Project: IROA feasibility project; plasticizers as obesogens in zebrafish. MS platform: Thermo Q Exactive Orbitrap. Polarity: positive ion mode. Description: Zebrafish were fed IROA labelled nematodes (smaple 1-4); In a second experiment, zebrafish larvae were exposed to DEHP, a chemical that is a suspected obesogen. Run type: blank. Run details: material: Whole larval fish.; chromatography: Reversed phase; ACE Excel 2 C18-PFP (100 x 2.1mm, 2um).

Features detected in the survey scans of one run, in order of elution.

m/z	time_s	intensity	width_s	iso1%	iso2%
90.503	78	3.9e4	9	-	-
90.976	78	1.5e5	6	-	-
76.039	78	6.4e4	106	-	-
80.948	78	4.6e4	9	-	-
120.024	79	1.8e5	342	-	-
119.001	79	6.2e4	57	-	-
162.076	79	5.3e4	3	-	-
90.548	79	3.7e4	59	-	-
88.076	81	1.1e5	2	-	-
90.976	83	1.4e5	3	-	-
97.534	84	3.9e4	96	-	-
122.019	84	2.3e5	337	-	-
130.008	84	1.4e5	332	-	-
82.537	85	1.4e5	5	-	-
88.076	86	1.1e5	4	7	-
148.019	86	8.5e4	62	-	-
124.097	86	4.9e4	3	-	-
107.070	87	5.3e4	3	-	-
88.076	88	1.1e5	56	-	-
90.976	90	1.4e5	6	-	-
156.042	90	2.1e5	51	-	-
82.537	92	1.1e5	6	-	-
130.098	92	3.9e4	3	-	-
90.020	94	6.6e4	61	-	-
90.976	94	1.5e5	2	-	-
146.092	95	3.8e4	3	-	-
113.057	96	4.2e4	1	-	-
175.027	97	4.3e4	3	-	-
103.539	97	7.3e4	3	-	-
83.022	97	3.3e5	55	-	-
115.047	97	1.1e5	3	-	-
197.012	97	6.1e4	3	-	-
106.041	97	5.4e4	3	-	-
129.055	97	1.5e5	3	-	-
169.047	97	5.5e4	4	-	-
113.986	97	4.4e4	3	-	-
114.531	98	7.7e4	3	-	-
135.041	98	4.3e4	4	-	-
90.976	99	1.6e5	4	-	-
82.537	99	1.1e5	5	-	-
80.948	99	3.7e4	21	-	-
109.526	100	3.6e4	3	-	-
90.504	100	3.6e4	23	-	-
125.032	100	2.0e5	3	-	-
103.050	100	1.5e5	4	-	-
90.976	101	1.4e5	5	-	-
89.071	102	7.3e4	3	-	-
82.537	104	1.0e5	47	-	-
124.526	104	4.4e4	4	-	-
155.031	105	6.5e4	4	-	-
115.520	105	4.8e4	3	-	-
84.044	105	3.7e4	10	-	-
152.031	105	8.8e4	3	-	-
134.534	105	8.3e4	3	-	-
90.976	106	1.3e5	3	-	-
107.033	106	3.7e4	36	-	-
89.060	107	4.3e4	2	-	-
169.047	107	8.2e4	3	-	-
131.534	107	3.5e4	3	-	-
129.055	108	5.3e4	4	-	-
147.065	108	4.6e4	3	-	-
171.007	109	4.1e4	5	-	-
255.011	109	1.3e5	5	-	-
137.015	109	9.7e4	3	-	-
297.032	109	4.0e4	4	-	-
326.995	109	3.7e4	5	-	-
169.036	110	3.1e5	3	-	-
237.010	110	2.0e5	3	-	-
133.032	110	1.8e5	3	-	-
435.047	110	1.8e5	3	-	-
243.018	110	1.2e5	4	-	-
146.020	110	8.1e4	3	-	-
232.076	110	6.5e4	3	-	-
157.026	110	6.4e4	3	-	-
156.509	110	6.0e4	4	-	-
633.093	110	5.8e4	3	-	-
297.003	110	4.0e4	4	-	-
316.548	110	4.0e4	2	-	-
215.017	110	3.9e4	3	-	-
259.086	110	3.7e4	3	-	-
336.025	110	3.6e4	3	-	-
317.051	110	3.2e5	3	-	-
419.083	110	2.7e5	3	-	-
244.112	110	2.0e5	2	-	-
215.078	110	1.4e5	3	-	-
226.013	110	1.2e5	3	20	-
72.007	110	1.0e5	3	-	-
217.526	110	9.6e4	3	16	-
176.998	110	8.4e4	4	-	-
278.027	110	8.3e4	5	-	-
128.009	110	8.0e4	4	-	-
140.534	110	8.0e4	4	-	-
180.040	110	6.9e4	3	-	-
136.039	110	6.7e4	3	-	-
158.030	110	6.6e4	3	-	-
451.021	110	6.0e4	3	-	-
269.017	110	5.0e4	4	-	-
293.999	110	3.3e5	4	5	11
116.024	110	3.2e5	3	-	-
151.042	110	8.3e4	4	-	-
126.514	110	8.1e4	4	-	-
116.013	110	6.1e4	3	-	-
210.039	110	5.2e4	3	-	-
190.499	110	4.1e4	5	-	-
154.050	110	4.1e4	4	-	-
198.051	110	3.9e4	3	-	-
149.024	110	1.2e5	5	-	-
194.524	110	9.5e4	3	-	-
237.000	110	7.0e4	4	-	-
114.055	110	4.2e4	145	-	-
283.007	111	3.4e5	5	-	-
247.998	111	8.0e4	4	-	-
297.971	111	5.8e4	4	-	-
160.533	111	4.3e4	4	-	-
174.027	111	3.9e4	4	-	-
128.107	111	6.5e4	4	-	-
90.976	114	1.5e5	8	-	-
244.129	115	9.4e4	4	-	-
236.110	115	4.9e4	3	24	-
262.139	115	3.8e4	3	-	-
102.535	116	5.2e4	29	-	-
90.504	116	3.8e4	24	-	-
93.016	116	3.7e4	1	-	-
104.523	116	3.6e4	1	-	-
90.976	117	1.5e5	6	-	-
93.037	121	4.5e4	5	-	-
75.026	122	5.3e4	4	-	-
90.976	123	1.4e5	3	-	-
87.044	123	4.5e4	5	-	-
117.055	124	1.1e5	4	-	-
90.976	125	1.4e5	1	-	-
90.976	127	1.5e5	3	-	-
90.976	131	1.5e5	6	-	-
232.128	134	1.9e5	4	-	-
145.029	134	1.4e5	4	-	-
110.519	134	1.3e5	3	-	-
224.110	134	8.7e4	3	16	-
179.004	134	6.3e4	3	-	-
117.518	134	4.4e4	3	-	-
119.524	134	3.2e5	4	-	-
131.032	134	1.4e5	4	-	-
122.027	134	1.3e5	3	-	-
123.047	134	6.5e4	3	-	-
101.023	134	8.5e4	4	-	-
104.034	134	4.5e4	17	-	-
100.932	135	3.6e4	310	-	-
148.019	136	7.8e4	258	-	-
124.037	137	3.9e4	4	-	-
111.044	138	7.2e4	4	15	-
90.976	143	1.6e5	11	-	-
90.976	148	1.5e5	8	-	-
90.503	148	3.6e4	3	-	-
169.976	149	5.8e4	307	-	-
95.153	149	1.0e5	4	-	-
164.147	149	8.7e4	4	-	-
79.520	149	8.5e4	46	-	-
140.152	150	1.5e5	4	-	-
144.168	150	9.2e4	3	-	-
132.004	150	6.8e4	412	-	-
90.549	150	3.5e4	7	-	-
125.071	151	4.2e4	5	-	-
97.968	151	3.9e4	310	-	-
119.045	151	4.7e4	5	-	-
222.074	152	4.0e4	4	-	-
139.119	152	1.3e5	4	-	-
90.110	152	6.9e4	3	-	-
81.014	152	6.0e4	96	-	-
160.104	152	2.1e5	4	-	-
110.009	152	1.6e5	298	-	-
139.964	152	1.4e5	312	-	-
136.115	152	4.7e4	4	-	-
144.992	152	8.7e4	348	-	-
154.967	152	4.1e4	350	-	-
97.534	152	3.5e4	7	-	-
216.922	153	3.8e4	157	-	-
90.548	153	3.9e4	26	-	-
92.522	154	1.5e5	206	-	-
89.035	154	1.5e5	327	-	-
88.076	154	1.1e5	38	-	-
79.520	154	1.0e5	13	-	-
102.535	154	5.8e4	2	-	-
172.977	154	5.3e4	318	-	-
104.523	154	3.8e4	1	-	-
90.976	159	1.6e5	1	-	-
108.536	160	4.4e4	50	-	-
90.976	160	1.5e5	1	-	-
142.123	163	1.6e5	5	-	-
106.539	164	4.0e4	20	-	-
90.976	165	1.6e5	13	-	-
161.032	173	4.2e4	5	-	-
97.534	173	3.8e4	18	-	-
121.040	173	2.5e5	4	7	-
127.072	174	1.3e5	4	6	-
90.976	177	1.5e5	4	-	-
90.976	179	1.6e5	4	-	-
158.154	180	5.5e4	6	-	-
88.076	182	1.1e5	14	-	-
90.976	184	1.6e5	1	-	-
248.124	184	5.3e4	4	-	-
131.070	188	7.9e4	6	-	-
153.052	188	3.0e5	7	7	-
113.060	188	2.4e5	6	6	-
90.976	188	1.4e5	2	-	-
90.976	190	1.5e5	1	-	-
90.976	191	1.5e5	2	-	-
88.076	196	9.7e4	3	-	-
90.976	197	1.6e5	7	-	-
226.951	198	8.3e4	285	-	-
81.014	198	4.6e4	29	-	-
90.020	199	7.7e4	261	-	-
90.976	200	1.5e5	4	-	-
79.520	201	8.9e4	38	-	-
272.053	203	6.1e4	5	-	-
123.044	203	5.0e4	309	-	-
153.064	203	4.7e4	4	-	-
79.520	203	8.5e4	26	-	-
165.054	203	6.5e4	4	-	-
136.076	203	4.1e4	5	-	-
210.083	203	1.6e5	5	-	-
187.098	203	1.6e5	5	-	-
129.064	203	1.1e5	4	-	-
125.069	203	5.6e4	4	-	-
190.104	204	6.1e4	5	-	-
90.976	204	1.6e5	3	-	-
88.076	205	1.0e5	17	-	-
113.023	206	4.9e4	6	-	-
90.976	211	1.6e5	4	-	-
138.986	211	9.7e4	305	-	-
122.528	215	5.4e4	5	-	-
101.060	215	1.2e5	5	7	-
147.065	216	1.0e5	5	8	-
164.092	216	4.0e4	5	-	-
131.533	216	5.1e4	5	-	-
169.047	216	1.6e5	5	8	-
88.076	219	1.1e5	6	6	-
90.976	220	1.6e5	9	-	-
90.976	221	1.6e5	3	-	-
81.014	225	5.5e4	103	-	-
226.974	226	3.9e4	241	-	-
224.110	226	5.5e4	5	17	-
232.128	227	1.0e5	5	-	-
90.976	230	1.6e5	2	-	-
236.110	230	4.1e4	5	-	-
147.989	231	4.1e4	307	-	-
244.129	232	6.7e4	6	-	-
79.520	233	9.0e4	72	-	-
248.124	233	6.2e4	5	-	-
240.105	233	3.8e4	5	-	-
90.976	234	1.6e5	7	-	-
102.535	235	4.8e4	9	-	-
104.523	235	4.6e4	1	-	-
93.015	235	3.5e4	1	-	-
125.057	235	1.3e5	5	6	-
103.075	235	4.8e4	6	-	-
88.076	238	9.7e4	28	-	-
139.087	239	6.9e4	6	-	-
90.976	246	1.7e5	11	-	-
99.044	249	9.7e4	6	-	-
139.037	249	5.6e4	6	-	-
90.976	250	1.5e5	1	-	-
173.078	251	2.6e5	5	6	-
151.096	251	9.5e4	6	9	-
127.989	251	5.4e4	335	-	-
92.522	255	1.3e5	79	-	-
88.076	256	1.0e5	10	-	-
90.976	258	1.6e5	3	-	-
88.076	261	9.8e4	6	-	-
97.008	264	4.4e4	187	-	-
157.973	266	9.6e4	307	-	-
88.076	268	9.6e4	3	-	-
141.978	268	1.2e5	301	-	-
139.087	270	3.9e4	6	-	-
90.976	270	1.6e5	4	-	-
137.987	271	1.1e5	306	-	-
160.973	271	4.6e4	304	-	-
88.076	272	9.6e4	11	-	-
90.976	277	1.4e5	4	-	-
90.976	278	1.6e5	7	-	-
187.986	283	1.0e5	306	-	-
118.942	283	3.7e4	232	-	-
120.981	284	1.8e5	184	-	-
200.972	284	6.9e4	229	-	-
105.003	284	5.5e4	200	-	-
129.020	285	5.6e4	268	12	-
125.002	288	5.9e4	219	-	-
143.054	288	3.8e4	186	-	-
88.076	288	1.0e5	13	-	-
190.002	288	5.5e4	185	-	-
134.986	288	3.6e4	203	-	-
88.525	288	1.0e5	322	-	-
93.016	288	4.4e4	1	-	-
104.523	288	4.2e4	1	-	-
102.021	288	4.0e4	1	-	-
102.535	288	3.9e4	36	-	-
90.976	290	1.5e5	7	-	-
167.977	290	1.0e5	326	-	-
140.982	293	7.4e4	301	-	-
90.976	295	1.5e5	2	-	-
130.017	296	6.9e4	294	-	-
90.976	296	1.5e5	1	-	-
100.112	297	9.9e4	7	8	-
154.941	298	4.6e4	233	-	-
88.076	299	1.0e5	9	-	-
146.029	299	5.9e4	190	-	-
90.976	299	1.6e5	4	-	-
106.992	300	5.5e4	225	-	-
79.520	301	7.9e4	9	-	-
114.971	301	4.4e4	245	-	-
148.976	302	3.4e5	231	-	-
161.969	302	9.7e4	242	-	-
145.000	302	5.3e4	306	-	-
126.998	303	5.1e4	214	-	-
99.003	308	8.0e4	213	-	-
116.966	308	1.6e5	225	-	-
90.976	309	1.4e5	13	-	-
98.984	312	2.9e5	413	-	-
145.954	314	4.2e4	306	-	-
143.959	315	8.5e4	312	-	-
90.976	316	1.3e5	1	-	-
140.961	319	4.4e4	303	-	-
163.965	319	4.2e4	238	-	-
90.976	320	1.5e5	3	-	-
166.986	321	8.0e4	174	-	-
92.010	321	3.9e4	208	-	-
90.976	323	1.4e5	5	-	-
90.976	328	1.3e5	1	-	-
90.977	330	1.4e5	2	-	-
79.520	331	9.4e4	28	-	-
90.976	334	1.4e5	2	-	-
82.537	336	9.1e4	5	-	-
140.995	336	3.6e4	314	-	-
184.986	337	2.3e5	332	6	40
174.053	337	3.9e4	7	-	-
150.014	339	1.4e5	363	-	-
90.976	341	1.4e5	3	-	-
79.520	341	8.9e4	29	-	-
126.027	343	6.0e4	170	-	-
90.976	343	1.5e5	12	-	-
91.524	344	5.5e4	13	-	-
195.968	344	8.7e4	324	-	-
88.521	347	6.2e4	149	-	-
129.052	347	3.6e4	34	-	-
211.002	348	6.9e4	40	-	-
151.035	348	1.6e5	127	-	-
83.536	348	4.9e4	9	-	-
176.013	349	3.8e4	236	-	-
83.037	350	4.4e4	4	-	-
83.022	351	2.4e5	3	-	-
134.045	354	1.3e5	47	-	-
220.116	354	3.5e4	4	-	-
228.133	354	6.6e4	4	-	-
82.022	354	3.9e4	10	-	-
90.976	355	1.4e5	8	-	-
81.014	355	5.6e4	82	-	-
83.037	355	4.7e4	4	-	-
107.033	355	4.2e4	171	-	-
158.003	356	1.7e5	383	-	-
83.022	357	1.9e5	2	-	-
224.127	358	5.0e4	16	-	-
83.536	359	6.8e4	9	-	-
83.536	360	7.1e4	2	-	-
83.037	361	6.1e4	3	-	-
122.547	362	7.1e4	1	-	-
90.976	362	1.2e5	2	-	-
202.179	363	2.9e5	2	12	-
90.550	363	4.6e4	3	-	-
83.536	363	7.4e4	3	-	-
115.039	363	3.5e4	5	-	-
83.037	365	5.8e4	6	-	-
157.083	365	2.7e5	3	6	-
77.999	366	5.0e4	14	-	-
171.099	366	4.9e4	3	-	-
90.976	366	1.4e5	4	-	-
124.076	367	8.7e4	3	-	-
83.037	368	6.8e4	8	-	-
90.976	368	1.3e5	6	-	-
83.536	369	7.7e4	6	-	-
75.055	369	5.0e4	59	-	-
161.081	370	5.9e4	3	-	-
125.059	370	1.9e5	3	7	-
183.062	370	1.6e5	3	10	-
129.536	370	9.1e4	3	-	-
143.070	370	7.5e4	3	-	-
103.039	370	3.8e4	3	-	-
156.102	373	9.8e4	3	9	-
195.110	373	9.5e4	3	10	-
173.129	373	6.3e4	3	-	-
77.999	373	5.6e4	5	-	-
143.118	373	6.1e4	3	-	-
163.997	374	4.1e4	83	-	-
85.076	375	8.3e4	15	-	-
82.022	375	5.7e4	23	-	-
131.081	375	2.7e5	56	-	-
70.514	375	3.6e4	10	-	-
164.994	375	7.4e4	109	-	-
177.957	375	7.7e4	132	-	-
79.520	376	9.1e4	47	-	-
83.536	376	8.7e4	6	-	-
162.002	376	5.5e4	93	-	-
113.963	376	2.9e5	117	2	10
